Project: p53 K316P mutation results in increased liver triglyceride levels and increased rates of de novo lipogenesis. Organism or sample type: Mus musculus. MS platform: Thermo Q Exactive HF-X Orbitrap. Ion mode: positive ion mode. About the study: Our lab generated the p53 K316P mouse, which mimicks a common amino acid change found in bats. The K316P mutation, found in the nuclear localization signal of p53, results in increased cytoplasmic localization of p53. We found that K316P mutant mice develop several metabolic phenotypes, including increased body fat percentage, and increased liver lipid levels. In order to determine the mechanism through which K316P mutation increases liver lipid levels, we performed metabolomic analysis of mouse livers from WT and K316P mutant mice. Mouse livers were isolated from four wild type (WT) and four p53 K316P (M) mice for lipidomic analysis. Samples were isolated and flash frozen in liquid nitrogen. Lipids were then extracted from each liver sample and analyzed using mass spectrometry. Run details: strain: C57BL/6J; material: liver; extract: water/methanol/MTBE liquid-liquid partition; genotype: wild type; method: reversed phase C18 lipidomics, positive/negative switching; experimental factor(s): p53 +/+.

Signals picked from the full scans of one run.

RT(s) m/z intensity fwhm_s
107 332.1985 1.4e6 22
107 449.3734 1.4e6 35
107 237.2211 5.7e5 18
109 249.2212 1.5e6 26
109 270.2427 1.4e6 26
109 370.2950 9.6e5 17
109 587.4775 6.7e5 27
109 283.2461 5.6e5 16
110 304.2245 4.4e6 18
110 300.2509 6.6e5 18
111 399.1929 6.5e5 14
113 282.2426 2.8e6 19
114 231.2106 5.6e5 37
115 364.2457 1.7e6 21
115 616.1767 1.4e6 18
115 428.3884 1.0e6 15
115 531.3772 8.6e5 58
115 433.3784 8.1e5 34
116 336.2301 3.8e6 28
116 461.3351 2.3e6 35
116 304.2820 2.0e6 22
116 454.3526 1.6e6 25
116 396.3108 1.1e6 17
118 263.2369 2.3e7 21
118 245.2264 9.7e6 21
118 617.5199 1.1e6 21
118 535.4086 8.0e5 27
118 262.2529 7.8e5 22
118 218.6937 7.1e5 44
118 416.3887 6.3e5 22
118 395.3634 5.9e5 36
118 595.5400 5.8e5 9
119 286.2717 8.4e5 21
119 212.2008 6.0e5 30
119 545.3928 5.6e5 39
119 223.1692 5.6e5 21
120 302.2665 1.1e7 22
120 340.2943 1.8e6 24
120 336.2119 9.8e5 25
120 593.5250 9.7e5 18
120 284.2584 6.7e5 21
122 542.3243 2.4e6 17
122 219.2108 9.0e5 22
122 209.1536 7.0e5 20
122 597.5179 6.1e5 17
123 468.3685 3.0e6 24
124 335.2177 2.8e6 25
124 297.2425 2.8e6 22
124 591.5099 1.9e6 17
124 301.2655 9.3e5 24
126 251.2369 2.1e7 20
126 422.3266 1.2e6 17
127 361.2729 9.8e5 12
128 613.4917 8.3e6 19
128 383.3632 3.5e6 25
128 559.5198 2.4e6 18
128 482.3843 7.8e5 26
130 261.2214 1.8e7 23
130 334.2142 1.2e7 28
130 233.2265 9.4e6 23
130 339.2894 5.8e6 21
130 243.2108 5.1e6 26
130 252.2402 4.0e6 20
130 397.3790 3.6e6 21
130 615.5072 3.1e6 24
130 430.4045 2.0e6 24
130 592.5138 8.7e5 15
130 355.3320 7.8e5 26
131 518.3245 1.2e7 16
131 487.3508 7.0e5 32
134 372.3111 2.2e6 16
134 550.3297 6.7e5 17
134 655.3162 6.0e5 15
135 446.3992 1.0e6 23
135 325.2274 6.8e5 16
136 310.2740 7.3e5 32
138 475.3508 5.6e6 26
139 898.6105 7.2e5 14
140 590.3220 2.9e6 19
140 491.3251 1.1e6 27
142 398.3268 4.3e6 15
142 854.5837 1.2e6 23
142 316.2403 1.1e6 20
142 258.2794 8.7e5 19
142 606.2958 8.3e5 15
142 1087.6724 7.7e5 14
142 416.3373 6.7e5 11
143 766.5316 2.7e6 24
143 810.5580 2.5e6 24
143 468.3088 2.2e6 19
143 308.2948 1.0e6 23
143 603.4724 9.2e5 38
144 356.2328 1.9e6 18
144 332.2561 1.6e6 30
144 322.2722 1.5e6 21
144 501.3665 8.1e5 32
146 526.2935 3.2e6 19
146 385.2738 2.1e6 19
146 253.2527 1.5e6 25
146 341.3054 1.3e6 28
